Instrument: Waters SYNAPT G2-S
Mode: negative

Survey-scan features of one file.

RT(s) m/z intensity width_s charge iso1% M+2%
969 239.063 1.0e3 142 - - -
969 837.625 6.8e2 180 - - -
969 790.616 5.3e2 32 - - -
969 313.079 5.0e2 32 - - -
972 310.175 1.4e3 312 - - -
972 1027.845 1.3e3 21 1 64 -
972 379.158 7.5e2 350 - - -
972 285.244 6.9e2 227 - - -
972 295.156 6.2e2 221 - - -
972 867.747 5.4e2 23 - - -
972 293.142 5.1e2 44 - - -
975 766.733 3.2e3 12 1 47 -
975 743.695 2.6e3 15 1 58 -
975 717.680 1.7e3 12 - - -
978 778.733 3.5e3 18 - - -
978 770.709 8.7e2 12 - - -
978 487.305 7.5e2 359 - - -
978 1017.818 5.8e2 15 - - -
978 292.952 5.7e2 215 - - -
981 938.844 2.0e3 17 - - -
981 835.620 1.7e3 102 1 71 -
981 964.858 1.3e3 14 1 64 -
981 222.158 6.2e2 203 - - -
981 1129.910 5.6e2 15 - - -
981 242.083 5.1e2 212 - - -
984 757.711 5.2e3 14 - - -
984 731.694 4.9e3 14 - - -
984 780.747 4.6e3 14 - - -
984 783.726 4.0e3 20 - - -
984 833.661 1.3e3 108 1 62 -
984 954.830 1.1e3 20 - - -
984 136.892 1.0e3 215 - - -
984 869.636 5.1e2 104 - - -
988 99.926 3.0e3 393 - - -
988 714.479 1.9e3 366 - - -
988 953.861 1.4e3 11 - - -
988 1055.877 1.2e3 23 1 80 -
988 93.034 6.8e2 270 - - -
988 168.030 5.7e2 165 - - -
988 468.899 5.6e2 210 - - -
